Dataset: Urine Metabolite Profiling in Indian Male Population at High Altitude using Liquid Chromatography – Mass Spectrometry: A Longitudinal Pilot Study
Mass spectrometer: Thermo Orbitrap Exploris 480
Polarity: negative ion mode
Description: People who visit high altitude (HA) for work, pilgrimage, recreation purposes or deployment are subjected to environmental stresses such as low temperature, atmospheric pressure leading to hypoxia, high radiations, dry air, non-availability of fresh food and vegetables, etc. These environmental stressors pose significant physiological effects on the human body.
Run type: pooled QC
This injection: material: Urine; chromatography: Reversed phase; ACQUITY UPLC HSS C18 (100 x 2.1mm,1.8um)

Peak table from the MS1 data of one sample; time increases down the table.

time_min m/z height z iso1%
5.68 651.1582 2.6e6 - -
5.68 561.1264 2.6e6 - -
5.68 175.0970 2.5e6 - -
5.68 269.1386 2.3e6 - -
5.70 113.0606 1.3e7 - -
5.70 590.1530 1.0e7 1 26
5.70 204.0008 9.4e6 - -
5.70 605.1892 8.4e6 1 41
5.70 242.9960 6.3e6 - -
5.70 249.0066 5.5e6 - -
5.70 605.1532 4.5e6 - -
5.70 336.1476 4.0e6 - -
5.70 781.3112 3.6e6 - -
5.70 647.1995 3.6e6 - -
5.70 623.1631 3.3e6 - -
5.70 265.1185 3.1e6 - -
5.70 327.1552 3.1e6 - -
5.70 221.0448 3.0e6 - -
5.70 651.1944 2.9e6 - -
5.70 665.2096 2.6e6 - -
5.70 407.0099 2.6e6 - -
5.70 290.1058 2.4e6 - -
5.70 334.0956 2.3e6 - -
5.72 123.0449 1.4e7 - -
5.72 286.0017 5.4e6 - -
5.72 457.1699 5.4e6 1 31
5.72 197.8072 5.4e6 - -
5.72 661.1790 4.1e6 - -
5.72 680.2647 3.6e6 - -
5.72 428.9914 3.2e6 - -
5.72 491.2118 3.1e6 - -
5.72 547.1471 2.9e6 - -
5.72 649.2150 2.9e6 - -
5.72 325.1395 2.9e6 - -
5.72 282.9578 2.8e6 - -
5.72 391.0788 2.7e6 - -
5.72 603.1368 2.6e6 - -
5.73 515.1225 9.4e6 1 28
5.73 304.0851 8.1e6 - -
5.73 706.2810 7.2e6 - -
5.73 255.0865 7.2e6 - -
5.73 328.1028 5.8e6 - -
5.73 220.0607 5.3e6 - -
5.73 218.0451 4.8e6 - -
5.73 459.0951 3.8e6 - -
5.73 331.1024 3.3e6 - -
5.73 606.2381 3.1e6 - -
5.73 174.0555 2.5e6 - -
5.75 621.1476 8.3e6 1 29
5.75 203.0917 8.1e6 - -
5.75 603.1734 6.3e6 1 39
5.75 367.0657 4.9e6 - -
5.75 512.2118 4.0e6 - -
5.75 337.0918 3.8e6 - -
5.75 369.0273 3.4e6 - -
5.75 305.1055 2.9e6 - -
5.75 807.3274 2.2e6 - -
5.77 548.2153 1.7e7 1 31
5.77 367.1021 1.2e7 1 14
5.77 415.1231 1.1e7 1 24
5.77 278.1058 1.0e7 - -
5.77 343.1385 7.5e6 1 23
5.77 230.1026 5.8e6 - -
5.77 573.0904 5.0e6 1 28
5.77 311.0762 4.0e6 - -
5.77 338.0872 3.3e6 - -
5.77 619.1317 2.7e6 - -
5.77 212.0920 2.7e6 - -
5.77 147.0313 2.6e6 - -
5.77 129.0191 2.3e6 - -
5.77 773.2487 2.3e6 - -
5.77 441.1752 2.2e6 - -
5.78 107.0501 1.8e7 - -
5.78 193.0347 1.3e7 - -
5.78 206.0451 1.3e7 - -
5.78 375.0742 1.0e7 - -
5.78 572.1425 6.0e6 1 29
5.78 563.1422 5.9e6 1 27
5.78 246.0974 5.8e6 - -
5.78 322.0921 5.2e6 - -
5.78 164.0712 5.0e6 - -
5.78 603.1008 4.3e6 - -
5.78 246.9909 3.5e6 - -
5.78 393.1389 2.5e6 - -
5.78 301.1395 2.4e6 - -
5.80 575.1421 1.5e7 1 28
5.80 213.0761 1.0e7 - -
5.80 262.0746 7.0e6 - -
5.80 242.0120 6.6e6 - -
5.80 325.0919 4.7e6 - -
5.80 719.2747 4.3e6 - -
5.80 763.3007 3.6e6 - -
5.80 447.1425 3.6e6 - -
5.80 353.0866 2.7e6 - -
5.80 761.2851 2.5e6 - -
5.80 316.1392 2.4e6 - -
5.80 329.1595 2.3e6 - -
5.80 317.0326 2.3e6 - -
5.82 603.2754 1.0e7 - -
5.82 383.0428 9.4e6 1 19
5.82 385.1127 6.1e6 - -
5.82 615.2752 5.9e6 - -
5.82 731.2748 5.0e6 1 35
5.82 659.1629 4.7e6 - -
5.82 405.2115 4.6e6 - -
5.82 207.0654 3.5e6 - -
5.82 475.1440 3.4e6 - -
5.82 487.2758 3.1e6 - -
5.82 775.3007 2.9e6 - -
5.82 169.0865 2.6e6 - -
5.83 159.0658 1.2e7 - -
5.83 369.1177 9.9e6 1 16
5.83 332.1163 6.7e6 - -
5.83 584.1425 6.0e6 - -
5.83 456.1430 4.1e6 - -
5.83 135.0084 2.9e6 - -
5.83 614.1528 2.1e6 - -
5.85 361.1491 1.9e7 1 18
5.85 251.0123 1.7e7 1 13
5.85 192.0659 1.4e7 1 15
5.85 190.0504 6.3e6 - -
5.85 109.0293 5.4e6 - -
5.85 461.2014 4.9e6 1 22
5.85 303.1075 3.6e6 - -
5.85 418.1524 3.4e6 - -
5.85 270.0068 3.1e6 - -
5.85 211.0605 2.7e6 - -
5.85 281.0228 2.6e6 - -
5.85 385.1490 2.5e6 - -
5.85 658.2155 2.3e6 - -
5.85 197.1176 2.3e6 - -
5.85 590.1530 2.2e6 - -
5.85 331.0484 2.2e6 - -
5.85 357.1541 2.2e6 - -
5.87 347.1335 1.7e7 - -
5.87 327.1075 1.2e7 - -
5.87 230.0120 9.9e6 - -
5.87 402.1835 6.4e6 - -
5.87 419.1544 6.3e6 1 24
5.87 195.8102 4.3e6 - -
5.87 318.0642 4.3e6 - -
5.87 387.1646 3.9e6 - -
5.87 584.1061 3.7e6 - -
5.87 665.2101 2.9e6 - -
5.87 614.1897 2.9e6 - -
5.87 635.1630 2.4e6 - -
5.87 330.1006 2.2e6 - -
5.87 446.2202 2.2e6 - -
5.89 279.0976 9.0e6 - -
5.89 285.1334 8.8e6 - -
5.89 417.1751 8.3e6 1 22
5.89 245.0480 7.3e6 - -
5.89 240.9804 6.9e6 - -
5.89 299.1126 4.0e6 - -
5.89 311.1602 3.7e6 - -
5.89 359.0971 3.0e6 - -
5.89 273.1334 3.0e6 - -
5.89 346.0954 2.8e6 - -
5.90 436.2185 1.2e7 - -
5.90 397.1125 8.9e6 - -
5.90 236.0920 8.0e6 - -
5.90 172.0973 7.6e6 - -
5.90 306.1007 7.2e6 1 20
5.90 471.1855 6.9e6 - -
5.90 139.1125 5.5e6 - -
5.90 438.0848 5.5e6 - -
5.90 237.0891 4.8e6 - -
5.90 451.0997 4.2e6 - -
5.90 113.0606 4.2e6 - -
5.90 303.1439 3.9e6 - -
5.90 430.1890 3.7e6 - -
5.90 183.1020 3.5e6 - -
5.90 157.1229 3.3e6 - -
5.90 239.0587 3.3e6 - -
5.90 647.1995 3.1e6 - -
5.90 303.0533 3.1e6 - -
5.90 656.1998 3.0e6 - -
5.90 279.0171 2.9e6 - -
5.90 245.1021 2.8e6 - -
5.90 290.1058 2.3e6 - -
5.90 231.0866 2.2e6 - -
5.92 355.0658 1.0e7 - -
5.92 299.0762 7.5e6 - -
5.92 215.1281 4.9e6 - -
5.92 391.1596 4.8e6 - -
5.92 444.2045 3.6e6 - -
5.92 339.1071 3.0e6 - -
5.92 318.1007 2.4e6 - -
5.92 130.0871 2.4e6 - -
5.92 558.1630 2.3e6 - -
5.94 170.0815 1.3e7 1 18
5.94 334.0921 9.5e6 - -
5.94 157.0864 8.7e6 - -
5.94 230.1026 7.0e6 - -
5.94 212.0921 6.3e6 - -
5.94 614.2080 5.6e6 - -
5.94 146.0455 5.1e6 - -
5.94 335.1700 3.2e6 - -
5.94 431.1655 2.5e6 - -
5.95 227.9964 1.5e7 - -
5.95 261.0429 9.8e6 - -
5.95 245.1385 8.3e6 - -
5.95 372.1837 7.1e6 - -
5.95 295.1290 6.6e6 - -
5.95 321.1081 5.0e6 - -
5.95 195.1020 4.1e6 - -
5.95 649.2153 3.6e6 - -
5.95 383.0969 3.3e6 - -
5.95 243.0865 2.2e6 - -
5.97 349.1491 1.1e7 - -
5.97 554.0955 8.6e6 - -
5.97 275.1127 8.1e6 - -
5.97 230.9961 8.1e6 - -
5.97 123.0449 8.0e6 - -
5.97 369.0814 6.4e6 1 17
5.97 393.1752 6.2e6 - -
5.97 263.0950 5.5e6 - -
5.97 563.0958 5.5e6 1 28
5.97 429.0812 5.2e6 - -
5.97 754.2541 4.6e6 - -
5.97 701.1812 3.9e6 - -
5.97 231.0324 3.2e6 - -
5.97 313.1759 3.2e6 - -
5.97 386.0633 2.8e6 - -
5.97 276.1265 2.8e6 - -
5.97 181.0864 2.8e6 - -
5.97 120.0122 2.3e6 - -
5.97 389.1441 2.1e6 - -
5.99 687.1657 1.6e7 1 41
5.99 311.0762 8.9e6 - -
5.99 307.1388 7.5e6 - -
5.99 552.1706 6.4e6 - -
5.99 391.0327 5.0e6 1 23
5.99 229.0168 4.5e6 - -
5.99 727.2432 3.3e6 - -
5.99 224.0921 3.1e6 - -
5.99 386.1265 2.8e6 - -
5.99 399.0918 2.7e6 - -
5.99 766.2539 2.3e6 - -
5.99 277.1183 2.3e6 - -
5.99 177.0187 2.3e6 - -
5.99 301.9966 2.1e6 - -
6.00 189.0762 1.3e7 - -
6.00 213.0761 1.3e7 1 12
6.00 403.1958 8.4e6 1 22
6.00 648.1551 6.4e6 - -
6.00 453.1387 4.0e6 - -
6.00 696.2126 3.8e6 - -
6.00 421.1702 3.7e6 - -
6.00 696.2486 3.7e6 - -
6.00 254.9960 3.3e6 - -
6.00 181.0712 3.3e6 - -
6.00 740.2386 3.0e6 - -
6.00 780.2696 2.7e6 - -
6.00 712.2073 2.6e6 - -
6.00 429.1388 2.5e6 - -
6.00 549.0804 2.4e6 - -
6.00 391.1960 2.4e6 - -
6.02 682.2331 1.1e7 1 32
6.02 531.1240 8.9e6 - -
6.02 208.0972 7.3e6 - -
6.02 298.0745 6.3e6 - -
6.02 381.1306 3.6e6 - -
6.02 435.1396 3.6e6 - -
6.02 589.1657 3.4e6 - -
6.02 572.1423 3.4e6 - -
6.02 220.0608 2.6e6 - -
6.02 240.1233 2.4e6 - -
6.02 487.2168 2.3e6 - -
6.04 383.0429 1.5e7 1 16
6.04 540.2070 1.4e7 - -
6.04 202.0537 1.2e7 - -
6.04 252.0869 1.2e7 1 15
6.04 355.1022 9.4e6 1 24
6.04 459.1856 7.4e6 1 26
6.04 327.0712 5.4e6 - -
6.04 329.0867 4.5e6 - -
6.04 548.2154 2.8e6 - -
6.05 327.1552 1.4e7 - -
6.05 183.0657 1.3e7 - -
6.05 257.0117 1.1e7 - -
6.05 172.0974 1.1e7 - -
6.05 457.1701 5.8e6 1 23
6.05 254.1025 5.6e6 - -
6.05 443.1545 4.5e6 - -
6.05 162.0225 4.4e6 - -
6.05 139.0761 2.9e6 - -
6.05 253.1073 2.9e6 - -
6.05 376.1423 2.5e6 - -
6.05 353.0324 2.4e6 - -
6.05 389.1804 2.4e6 - -
6.07 203.1282 7.8e6 - -
6.07 369.1178 6.9e6 1 23
6.07 359.1698 6.6e6 - -
6.07 333.1544 6.5e6 1 20
6.07 378.1657 6.4e6 - -
6.07 445.1700 5.8e6 - -
6.07 427.1595 5.8e6 - -
6.07 125.0606 5.7e6 - -
6.07 402.1214 3.6e6 - -
6.07 169.0501 3.5e6 - -
6.07 377.1803 3.3e6 - -
6.07 229.1073 3.3e6 - -
6.07 367.0657 3.2e6 - -
6.07 388.1422 2.9e6 - -
6.07 487.1805 2.8e6 - -
6.07 283.1178 2.4e6 - -
6.09 333.1181 1.3e7 1 14
6.09 247.1178 1.2e7 - -
6.09 275.0222 9.4e6 - -
6.09 593.1064 6.8e6 1 31
6.09 255.0866 6.0e6 - -
6.09 469.0795 5.4e6 - -
6.09 261.1335 4.2e6 - -
6.09 413.1440 3.8e6 - -
6.09 319.1388 3.5e6 - -
6.09 244.1182 3.3e6 - -
6.09 211.0969 3.0e6 - -
6.09 367.1020 2.9e6 - -
6.09 179.0344 2.8e6 - -
6.09 373.1856 2.8e6 - -
6.09 475.2169 2.7e6 - -
6.09 367.0115 2.6e6 - -
6.09 473.2013 2.6e6 - -
6.09 219.1230 2.6e6 - -
6.09 431.1546 2.5e6 - -
6.09 205.1075 2.5e6 - -
6.09 359.0794 2.3e6 - -
6.09 286.1650 2.2e6 - -
6.10 241.1073 1.7e7 1 12
6.10 305.1054 1.5e7 1 16
6.10 339.0709 1.4e7 1 23
6.10 243.0324 1.3e7 - -
6.10 399.1646 8.6e6 - -
6.10 275.1028 7.2e6 - -
6.10 413.1077 5.7e6 - -
6.10 246.9910 5.0e6 - -
6.10 371.1334 5.0e6 - -
6.10 423.1858 4.8e6 - -
6.10 381.1213 4.5e6 - -
6.10 355.1386 4.3e6 - -
6.10 640.1321 3.6e6 - -
6.10 412.1058 3.6e6 - -
6.10 197.1177 3.5e6 - -
6.10 338.0872 3.2e6 - -
6.10 419.1909 2.6e6 - -
6.10 366.1580 2.5e6 - -
6.12 175.0242 1.8e7 1 8
6.12 243.1341 9.2e6 - -
6.12 206.0816 8.2e6 - -
6.12 275.1491 4.3e6 - -
6.12 490.1703 4.3e6 - -
6.12 242.1026 3.6e6 - -
6.12 429.2116 3.5e6 - -
6.12 387.0920 2.5e6 - -
6.12 303.0171 2.2e6 - -
6.14 429.1751 1.6e7 1 21
6.14 113.0242 1.0e7 - -
6.14 257.0480 9.5e6 - -
6.14 347.1698 6.7e6 - -
6.14 319.0483 5.8e6 - -
6.14 643.2228 5.5e6 1 32
6.14 415.1232 4.4e6 1 31
6.14 293.0150 4.3e6 - -
6.14 345.1180 3.8e6 - -
6.14 449.2012 3.5e6 - -
6.14 387.1284 3.2e6 - -
6.14 415.1595 3.0e6 - -
6.14 204.0692 2.8e6 - -
6.14 370.0589 2.5e6 - -
6.14 250.0713 2.3e6 - -
6.15 376.1024 1.6e7 - -
6.15 537.1961 8.1e6 - -
6.15 634.1755 8.0e6 1 33
6.15 465.1961 7.0e6 1 27
6.15 641.2069 6.4e6 - -
6.15 431.1909 5.5e6 - -
6.15 430.1890 4.7e6 - -
6.15 312.1443 3.6e6 - -
6.15 147.0448 3.1e6 - -
6.15 469.1698 2.4e6 - -
6.15 326.1600 2.3e6 - -
6.15 395.1003 2.3e6 - -
6.15 399.0918 2.2e6 - -
6.17 455.1544 1.2e7 1 18
6.17 341.1229 1.1e7 - -
6.17 447.1857 9.8e6 1 25
6.17 295.1289 9.5e6 - -
6.17 229.0168 9.1e6 - -
6.17 719.2750 4.2e6 - -
6.17 717.2591 2.6e6 - -
6.19 568.2015 1.5e7 - -
6.19 157.0865 1.1e7 - -
6.19 708.2122 7.1e6 1 35
6.19 643.1681 5.0e6 - -
6.19 485.2012 3.8e6 - -
6.19 230.1027 3.3e6 - -
6.19 722.1917 3.3e6 - -
6.19 692.2176 2.7e6 - -
6.19 723.1633 2.4e6 - -
